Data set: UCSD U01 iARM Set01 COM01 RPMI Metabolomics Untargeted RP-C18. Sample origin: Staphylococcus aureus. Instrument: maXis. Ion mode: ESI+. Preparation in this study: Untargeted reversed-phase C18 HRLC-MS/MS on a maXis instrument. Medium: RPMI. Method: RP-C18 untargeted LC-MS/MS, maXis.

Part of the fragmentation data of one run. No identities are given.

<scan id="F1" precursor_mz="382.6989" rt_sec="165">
<peak_mz>70.074 84.053 84.089 102.063 110.079 115.047 120.089 129.111 130.095 139.095 147.122 148.051 167.091 168.093 176.046 178.059 181.106 183.159 185.101 195.086 196.070 197.073 206.114 213.097 217.143 218.146 226.165 244.176 245.139 245.179 259.085 264.145 277.096 286.186 300.181 328.177</peak_mz>
<abundance>322 179 145 177 49 125 182 201 202 72 412 44 537 53 42 252 122 99 194 433 385 49 46 150 408 63 133 999 99 139 90 195 55 79 56 78</abundance>
</scan>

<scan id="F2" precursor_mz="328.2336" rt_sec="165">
<peak_mz>69.078 70.074 72.089 84.051 84.089 86.105 87.108 104.061 110.080 114.099 116.079 117.083 120.088 129.111 130.058 130.075 130.092 141.111 147.122 156.086 157.142 169.106 169.142 175.100 183.158 185.174 186.178 197.138 211.155 213.169 221.113 226.164 229.165 244.139 244.176 249.109</peak_mz>
<abundance>26 242 306 36 93 999 44 42 127 20 911 38 19 181 22 22 15 41 42 37 19 16 16 32 97 837 59 20 17 75 22 40 112 17 110 16</abundance>
</scan>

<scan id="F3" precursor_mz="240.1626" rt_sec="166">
<peak_mz>70.075 82.062 83.069 84.052 84.088 86.104 93.053 94.062 95.068 110.080 111.081 112.093 116.080 120.064 120.089 121.050 122.079 138.074 156.086 161.109 166.070 167.073 178.143 179.145 190.143 196.106 223.164 228.191 234.135 235.130 236.130</peak_mz>
<abundance>80 16 56 11 25 95 64 18 40 999 40 16 30 26 11 11 20 26 42 13 117 15 157 14 48 10 48 20 66 70 14</abundance>
</scan>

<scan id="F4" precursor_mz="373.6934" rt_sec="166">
<peak_mz>70.074 84.053 84.090 86.105 102.063 110.079 115.096 116.079 120.089 127.094 129.111 130.059 130.095 136.084 143.124 147.121 148.070 155.089 156.085 157.143 167.090 173.137 175.127 181.106 182.054 183.160 195.085 197.137 198.134 199.190 215.149 217.142 226.165 233.137 244.176 261.156</peak_mz>
<abundance>519 278 181 999 131 590 86 213 111 92 619 113 161 603 79 172 115 108 241 109 208 98 83 96 108 111 178 126 79 442 110 121 152 239 301 220</abundance>
</scan>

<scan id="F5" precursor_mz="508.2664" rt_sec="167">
<peak_mz>83.069 86.105 93.053 110.080 111.082 138.075 141.111 156.086 166.070 169.070 169.106 181.118 207.123 209.113 210.115 223.165 227.124 228.127 234.134 237.109 245.150 251.161 254.160 340.210 357.216 373.211 391.222 392.225 401.206 419.217 420.220 437.227 438.229 490.256 491.259 508.267</peak_mz>
<abundance>18 97 18 999 67 38 13 50 44 18 13 37 11 98 14 26 564 73 16 16 13 18 32 17 12 25 317 83 12 191 51 55 15 36 11 520</abundance>
</scan>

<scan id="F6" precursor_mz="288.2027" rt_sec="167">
<peak_mz>69.079 70.074 72.089 74.069 84.053 84.089 86.105 87.108 110.079 112.084 113.080 116.078 118.095 119.099 120.089 129.111 130.074 130.097 139.096 143.127 144.090 146.070 151.071 156.088 157.107 159.102 167.092 171.122 175.117 176.122 185.101 188.080 197.137 215.148 229.169 236.149</peak_mz>
<abundance>32 73 64 18 18 30 999 32 33 22 12 22 245 13 29 347 59 32 27 93 13 21 12 12 48 24 16 51 211 11 24 21 17 41 12 14</abundance>
</scan>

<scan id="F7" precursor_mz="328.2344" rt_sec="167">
<peak_mz>70.074 72.090 84.054 84.089 86.105 87.109 110.080 116.079 117.081 120.089 129.112 130.076 130.094 130.114 136.083 139.095 147.123 156.087 157.143 159.101 183.159 184.161 185.174 186.177 188.080 197.139 211.154 212.151 213.170 221.111 226.165 229.164 240.144 244.176 249.110 302.162</peak_mz>
<abundance>439 192 69 122 820 31 162 999 43 62 231 48 41 28 31 34 56 54 29 34 536 42 610 53 42 32 75 29 51 46 46 124 32 100 38 33</abundance>
</scan>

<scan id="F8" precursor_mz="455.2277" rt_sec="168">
<peak_mz>70.074 84.053 84.089 86.105 102.063 110.079 129.111 131.126 133.070 136.084 153.148 167.091 169.143 181.106 181.143 183.158 195.086 197.139 199.117 209.102 209.138 211.153 213.097 215.149 216.152 217.130 227.114 235.128 241.093 244.140 244.176 245.122 261.153 266.135 292.141 358.209</peak_mz>
<abundance>190 78 29 66 40 64 78 34 20 25 40 90 90 37 32 97 61 53 20 30 35 57 72 999 120 21 30 24 37 24 27 20 32 24 26 45</abundance>
</scan>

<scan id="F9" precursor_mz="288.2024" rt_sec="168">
<peak_mz>69.078 70.075 72.089 74.069 84.053 84.089 86.105 87.108 110.080 118.094 120.090 129.111 130.095 130.114 139.095 143.127 157.106 158.126 171.121 175.117 176.121 185.100 197.137 215.148</peak_mz>
<abundance>51 39 95 12 10 25 999 56 22 226 21 294 17 24 12 88 37 14 48 195 17 17 11 27</abundance>
</scan>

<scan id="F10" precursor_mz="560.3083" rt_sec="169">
<peak_mz>70.074 86.105 102.063 140.079 159.085 168.074 181.106 183.159 185.101 191.091 199.117 203.112 204.115 211.154 215.149 217.128 218.131 219.132 231.107 232.110 330.214 331.217 344.194 356.139</peak_mz>
<abundance>49 51 11 21 11 20 11 12 30 10 32 339 34 14 15 999 119 11 509 60 54 12 40 27</abundance>
</scan>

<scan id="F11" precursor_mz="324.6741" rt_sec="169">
<peak_mz>70.074 72.089 84.053 84.089 86.105 110.079 111.099 116.079 120.089 127.095 129.111 130.073 132.088 136.084 137.086 138.063 139.095 144.089 146.069 155.090 156.085 159.101 170.069 175.128 183.158 184.118 188.080 205.106 208.154 211.153 212.149 229.167 236.150 240.145 302.162 303.163</peak_mz>
<abundance>975 118 126 580 453 335 161 592 146 167 999 679 156 808 133 387 280 118 277 269 153 486 242 250 926 133 723 174 130 113 256 134 279 169 657 127</abundance>
</scan>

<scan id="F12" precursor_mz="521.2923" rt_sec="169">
<peak_mz>70.074 72.089 84.052 84.089 86.105 102.063 110.079 129.110 130.114 171.122 181.107 183.158 199.117 201.133 202.136 211.154 215.148 217.128 226.165 227.113 229.128 231.107 241.092 242.197 244.141 245.123 246.126 259.103 314.182 327.214 346.172 355.211 356.157 358.173 443.228 444.231</peak_mz>
<abundance>119 154 51 104 78 131 60 550 48 75 51 57 89 429 57 41 87 284 54 47 306 94 39 93 36 999 155 167 259 69 74 42 37 110 146 41</abundance>
</scan>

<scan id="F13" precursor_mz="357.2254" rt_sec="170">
<peak_mz>70.074 84.053 84.089 86.105 101.079 101.115 102.063 115.095 129.074 129.111 130.058 130.114 148.069 181.107 181.143 183.158 195.122 196.154 197.138 198.133 200.185 209.102 210.169 211.155 214.165 226.129 227.131 228.180 261.155 294.192 297.240 311.219 322.188 325.235 339.215 342.261</peak_mz>
<abundance>197 407 356 304 92 51 155 458 51 999 263 80 340 57 175 193 48 45 137 316 79 43 169 45 68 708 83 175 44 120 53 45 40 99 83 89</abundance>
</scan>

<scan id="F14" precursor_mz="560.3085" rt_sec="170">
<peak_mz>70.074 86.105 140.079 168.074 185.101 199.117 203.112 204.115 211.154 217.128 218.131 219.133 231.108 232.110 330.214 331.217 344.194</peak_mz>
<abundance>52 47 25 21 25 30 345 34 15 999 119 12 516 64 56 11 40</abundance>
</scan>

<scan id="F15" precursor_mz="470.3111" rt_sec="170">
<peak_mz>70.074 84.053 86.105 98.068 110.079 126.063 127.095 129.111 130.058 147.085 148.089 155.090 169.142 170.145 171.122 183.158 184.161 197.138 205.128 211.154 212.157 226.165 243.144 254.160 260.171 261.175 268.176 302.183 324.240 339.251 340.197 357.226 358.229 359.207 367.246 470.312</peak_mz>
<abundance>188 21 151 32 27 35 83 31 166 575 39 228 371 33 25 999 130 137 40 655 99 90 28 80 311 44 63 150 56 68 24 501 112 59 23 245</abundance>
</scan>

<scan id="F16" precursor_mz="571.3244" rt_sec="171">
<peak_mz>70.074 86.105 101.079 110.080 120.089 129.111 133.069 155.101 169.143 173.138 183.159 197.138 198.135 213.097 215.149 216.152 217.130 225.134 226.129 227.122 230.123 231.126 234.117 235.129 243.144 244.143 245.138 259.145 266.134 314.182 314.662 329.193 331.173 342.213 363.190 428.228</peak_mz>
<abundance>123 58 29 80 57 39 75 43 41 25 25 71 34 132 520 68 177 36 88 37 999 125 26 68 255 61 70 27 72 175 67 56 87 28 75 161</abundance>
</scan>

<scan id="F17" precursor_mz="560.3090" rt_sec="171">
<peak_mz>70.074 86.105 140.079 158.091 159.086 168.075 185.101 187.081 199.117 203.112 204.115 211.154 217.128 218.131 219.133 231.108 232.111 330.214 331.217 344.194</peak_mz>
<abundance>60 55 28 11 11 24 30 10 27 387 38 15 999 122 12 508 65 50 11 35</abundance>
</scan>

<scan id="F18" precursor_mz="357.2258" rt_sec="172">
<peak_mz>70.074 72.089 84.053 84.089 86.105 101.079 101.115 102.064 110.079 115.095 120.089 129.076 129.111 130.058 130.115 148.069 181.107 181.143 183.122 183.159 196.154 197.138 198.134 200.184 210.169 211.156 214.164 226.128 227.131 228.144 228.181 229.130 294.193 325.236 339.215 342.263</peak_mz>
<abundance>233 66 387 401 430 110 88 152 103 419 46 70 999 250 73 271 72 148 99 185 50 118 287 84 169 47 75 600 65 134 151 68 98 76 59 92</abundance>
</scan>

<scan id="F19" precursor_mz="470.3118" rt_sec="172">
<peak_mz>70.074 86.105 98.068 110.079 127.095 129.111 130.058 147.085 148.089 155.090 156.091 169.143 170.146 171.123 183.159 184.162 197.139 205.128 211.154 212.157 215.149 226.165 243.145 245.123 254.161 260.171 261.175 268.176 302.183 324.240 339.252 340.201 357.226 358.229 359.207 470.311</peak_mz>
<abundance>236 181 30 38 97 53 158 560 31 319 29 412 48 39 999 121 168 45 650 102 40 118 38 28 86 280 50 63 143 47 74 33 441 103 61 199</abundance>
</scan>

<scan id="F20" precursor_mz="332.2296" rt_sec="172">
<peak_mz>69.079 70.074 72.090 74.069 84.053 84.090 86.105 87.107 101.078 110.079 118.095 119.099 120.088 125.115 127.132 128.115 129.111 130.073 136.084 142.132 143.135 152.116 155.127 169.143 173.138 174.141 183.123 187.154 188.157 197.138 201.133 202.136 215.150 219.144 220.147 229.129</peak_mz>
<abundance>21 49 62 265 43 33 999 37 28 38 268 16 20 29 25 28 58 22 53 327 33 98 115 48 383 25 63 499 29 54 201 16 119 819 61 28</abundance>
</scan>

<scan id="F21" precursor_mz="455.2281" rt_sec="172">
<peak_mz>70.074 71.078 84.053 86.105 102.063 110.080 129.075 129.111 130.058 147.087 155.101 167.091 169.143 181.107 183.159 185.175 195.086 197.138 209.102 211.153 213.096 215.149 216.152 223.083 226.129 227.115 241.092 244.140 244.176 266.135 292.142 305.146 323.158 338.146 408.248 436.244</peak_mz>
<abundance>168 15 70 31 34 56 23 36 14 14 17 91 94 25 53 20 71 20 15 20 62 999 148 13 29 12 45 25 15 28 25 13 21 15 18 28</abundance>
</scan>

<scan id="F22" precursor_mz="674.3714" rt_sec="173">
<peak_mz>70.074 130.058 136.084 143.127 147.085 171.122 227.113 233.139 234.142 244.140 245.143 246.145 261.134 262.138 268.177 269.180 403.248 407.207 408.210 431.243 504.262 505.265 506.267 674.371</peak_mz>
<abundance>35 16 11 28 116 30 37 145 23 999 140 12 90 16 64 10 12 60 16 14 239 77 11 27</abundance>
</scan>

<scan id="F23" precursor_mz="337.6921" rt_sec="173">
<peak_mz>70.074 71.077 72.090 84.053 98.068 101.080 107.058 110.080 115.095 119.058 129.111 130.059 131.062 136.085 137.088 141.111 143.127 144.130 147.086 148.088 155.092 164.080 169.107 169.143 171.123 197.137 198.134 226.129 227.113 228.117 233.139 234.143 244.140 245.143 261.134 268.176</peak_mz>
<abundance>529 31 299 113 20 32 27 25 50 26 17 522 33 494 42 21 884 61 812 45 17 20 22 27 111 28 27 19 283 31 585 72 999 89 148 25</abundance>
</scan>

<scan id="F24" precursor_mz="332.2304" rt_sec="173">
<peak_mz>69.079 70.074 72.089 74.069 84.053 84.089 86.105 87.110 101.079 110.080 116.079 118.095 125.116 127.132 128.116 129.111 136.085 142.132 143.134 152.116 155.126 169.143 173.138 174.141 183.123 187.154 188.159 197.138 201.133 215.149 216.153 219.144 220.148 226.164 229.130 296.187</peak_mz>
<abundance>23 45 62 201 20 32 999 39 25 37 15 251 40 17 39 62 60 259 24 71 89 26 340 22 47 394 22 36 160 105 14 724 65 14 38 15</abundance>
</scan>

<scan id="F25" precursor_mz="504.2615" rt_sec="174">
<peak_mz>70.074 86.105 102.063 104.061 110.080 129.111 130.059 132.111 136.085 147.085 155.093 156.087 167.090 173.138 183.085 186.133 188.085 197.138 201.133 203.114 209.110 215.149 227.122 229.128 229.166 233.106 233.139 244.140 244.176 245.128 247.140 261.104 261.136 376.129 391.222 419.218</peak_mz>
<abundance>217 164 55 122 622 142 85 75 87 360 89 83 70 80 71 77 113 66 113 83 65 125 293 62 130 226 218 999 88 248 112 85 92 56 139 111</abundance>
</scan>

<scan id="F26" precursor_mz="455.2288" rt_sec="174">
<peak_mz>70.074 84.053 86.105 102.064 110.080 115.095 118.095 129.111 155.100 167.091 169.143 183.122 183.159 186.097 195.086 197.138 198.135 213.097 215.150 216.153 226.129 229.129 244.140 248.125 249.109 266.136 267.140 288.121 299.184 305.148 323.158 324.161 408.250 409.251 436.246 437.249</peak_mz>
<abundance>319 206 145 130 593 125 126 77 351 91 254 190 79 101 92 117 99 60 999 138 208 167 96 75 183 554 69 116 89 218 493 89 353 66 698 136</abundance>
</scan>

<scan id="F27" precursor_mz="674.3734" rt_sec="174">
<peak_mz>70.074 130.059 136.085 143.127 147.086 171.123 227.114 233.140 234.143 244.141 245.144 246.145 261.135 262.139 268.178 269.181 403.249 407.208 408.211 431.245 504.264 505.267 506.269 674.374</peak_mz>
<abundance>36 16 11 31 117 31 37 147 24 999 140 13 89 15 63 10 11 61 15 13 223 70 10 24</abundance>
</scan>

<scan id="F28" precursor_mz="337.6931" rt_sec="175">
<peak_mz>70.074 71.077 72.090 84.053 91.063 101.079 107.059 110.080 115.096 119.058 129.112 130.059 131.062 136.085 137.088 141.111 143.127 144.130 147.086 148.089 162.102 169.107 169.143 171.123 197.138 198.134 226.129 227.114 228.118 233.140 234.143 244.141 245.144 261.135 262.139 268.179</peak_mz>
<abundance>612 35 344 125 22 28 28 20 53 32 25 594 33 561 48 25 877 61 847 48 18 20 25 123 27 25 18 276 31 610 82 999 101 138 18 18</abundance>
</scan>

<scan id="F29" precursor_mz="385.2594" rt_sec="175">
<peak_mz>70.074 86.105 127.096 128.099 143.128 155.091 156.095 169.144 171.123 173.102 215.150 216.153 226.166 254.162 255.146 268.178 272.173 273.176</peak_mz>
<abundance>153 77 354 25 38 392 30 66 35 11 999 95 33 23 40 10 260 29</abundance>
</scan>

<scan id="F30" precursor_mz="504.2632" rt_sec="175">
<peak_mz>70.074 84.054 86.105 102.064 104.062 110.080 129.112 130.059 132.111 136.085 147.085 148.070 167.091 170.074 188.085 197.139 199.083 201.134 203.114 209.109 215.150 217.092 227.124 233.107 233.140 241.095 244.140 244.179 245.088 245.129 247.141 259.105 261.102 376.133 391.226 419.221</peak_mz>
<abundance>321 237 563 360 566 910 355 227 355 164 313 195 127 150 666 376 138 459 132 145 351 205 567 999 234 209 653 153 273 134 473 159 397 202 267 161</abundance>
</scan>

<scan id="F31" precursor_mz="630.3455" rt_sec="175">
<peak_mz>70.074 120.090 129.112 130.059 147.086 155.091 215.150 216.153 217.143 222.135 226.130 227.114 240.146 241.148 244.141 245.143 246.144 272.172 304.179 309.205 337.201 359.222 369.207 370.210 385.260 386.263 387.218 388.220 391.213 392.215 456.277 484.273 485.276 585.340 630.346</peak_mz>
<abundance>22 23 58 25 155 10 89 11 20 26 15 61 77 14 999 158 14 28 16 12 27 32 74 19 42 12 82 22 104 29 20 39 13 10 299</abundance>
</scan>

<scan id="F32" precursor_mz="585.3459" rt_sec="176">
<peak_mz>70.075 86.106 101.080 115.096 131.128 148.070 169.144 197.140 198.136 199.119 200.122 208.110 214.166 225.135 226.131 227.115 228.118 229.130 242.162 247.141 261.157 307.190 325.201 326.189 339.218 340.220 344.197 345.200 371.209 389.220 410.293 438.289 469.249 486.275 487.278 585.346</peak_mz>
<abundance>105 111 81 54 189 95 114 187 128 287 35 49 96 87 520 473 64 211 184 106 39 42 164 54 165 34 999 210 82 55 32 85 78 359 102 346</abundance>
</scan>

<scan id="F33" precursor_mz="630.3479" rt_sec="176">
<peak_mz>70.074 120.090 129.112 130.060 147.086 148.089 155.093 215.151 216.154 217.141 222.135 226.131 227.115 240.146 241.148 244.142 245.144 246.145 272.174 304.180 309.208 337.202 359.223 369.208 370.211 385.261 386.265 387.219 388.222 391.214 392.217 456.279 484.275 485.276 613.325 630.348</peak_mz>
<abundance>24 25 52 22 156 11 10 118 16 18 23 16 59 79 17 999 150 15 40 14 14 26 27 76 20 58 15 85 20 98 28 19 40 12 11 306</abundance>
</scan>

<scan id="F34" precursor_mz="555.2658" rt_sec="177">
<peak_mz>70.075 120.090 121.094 130.060 136.085 137.089 147.086 148.071 169.144 183.160 197.140 211.156 227.115 244.141 245.126 246.129 247.131 283.158 284.160 310.226 311.153 343.213 408.193 553.355</peak_mz>
<abundance>81 174 16 11 249 26 58 25 14 51 12 85 33 324 999 131 15 131 28 15 18 11 23 41</abundance>
</scan>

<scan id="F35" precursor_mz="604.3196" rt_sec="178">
<peak_mz>70.074 72.090 116.080 136.085 137.088 169.144 170.147 197.140 198.143 201.135 227.115 228.117 229.130 233.140 234.143 245.125 261.136 262.139 293.127 298.189 326.185 327.188 342.196 344.197 360.207 361.210 423.241 441.252 442.254 461.258 462.260 489.253 490.256 491.259 507.265 604.320</peak_mz>
<abundance>141 53 174 513 52 527 57 574 69 67 743 101 140 635 104 150 999 178 39 59 876 165 105 58 416 105 37 318 80 181 54 816 250 36 33 735</abundance>
</scan>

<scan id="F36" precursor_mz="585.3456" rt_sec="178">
<peak_mz>70.074 86.106 101.080 115.096 131.128 148.071 169.144 183.124 197.140 198.136 199.119 200.122 208.110 214.166 225.136 226.131 227.115 228.117 229.130 230.133 242.162 247.141 307.190 325.202 326.187 339.218 344.197 345.199 371.208 389.218 438.289 454.247 469.248 486.275 487.277 585.346</peak_mz>
<abundance>88 117 45 28 187 53 66 32 123 75 296 35 54 63 73 294 493 65 218 30 179 110 25 92 50 90 999 199 47 27 45 26 42 200 59 176</abundance>
</scan>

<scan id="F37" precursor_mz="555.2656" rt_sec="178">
<peak_mz>70.075 120.090 121.094 136.085 137.089 147.086 148.070 183.160 211.155 227.114 244.141 245.126 246.129 247.131 283.157 284.160 311.153 408.193 553.355</peak_mz>
<abundance>78 180 17 259 28 32 27 27 44 27 167 999 137 14 133 28 16 25 21</abundance>
</scan>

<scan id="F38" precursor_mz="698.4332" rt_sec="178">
<peak_mz>70.074 143.128 171.123 183.160 184.163 199.119 211.155 212.158 215.150 217.130 218.133 228.182 268.178 269.182 272.173 284.210 294.195 295.198 300.169 312.206 313.209 318.180 319.184 365.233 381.266 383.245 384.248 385.258 454.319 464.306 482.316 483.319 510.311 528.322 529.326 698.434</peak_mz>
<abundance>56 68 78 341 37 70 466 57 133 612 64 30 243 33 37 32 196 35 49 999 165 422 63 55 61 146 34 41 39 35 257 74 69 535 161 64</abundance>
</scan>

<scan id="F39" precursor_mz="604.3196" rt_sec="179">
<peak_mz>70.074 72.090 116.080 136.085 137.089 169.144 170.147 197.139 198.143 201.135 227.114 228.117 229.130 233.140 234.143 245.125 261.136 262.139 293.127 298.190 326.185 327.188 342.196 344.197 360.207 361.210 423.240 441.252 442.255 461.258 462.260 489.253 490.257 491.259 507.264 604.320</peak_mz>
<abundance>154 62 182 536 51 552 64 594 72 64 779 98 134 645 109 140 999 179 38 60 867 166 108 57 415 100 34 302 81 168 51 778 229 36 33 665</abundance>
</scan>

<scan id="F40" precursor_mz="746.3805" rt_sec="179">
<peak_mz>70.075 129.112 147.123 167.092 195.088 217.145 218.148 226.167 227.168 244.178 245.141 245.181 259.087 260.090 292.143 315.180 328.147 344.197 356.143 357.146 391.250 411.219 412.223 439.215 475.219 476.223 486.289 488.305 489.309 503.215 504.218 655.356 682.381 683.384 684.387 746.381</peak_mz>
<abundance>38 31 41 28 27 329 49 92 12 571 43 70 106 12 45 22 43 11 72 13 29 40 12 19 84 24 17 115 34 36 11 21 508 213 47 999</abundance>
</scan>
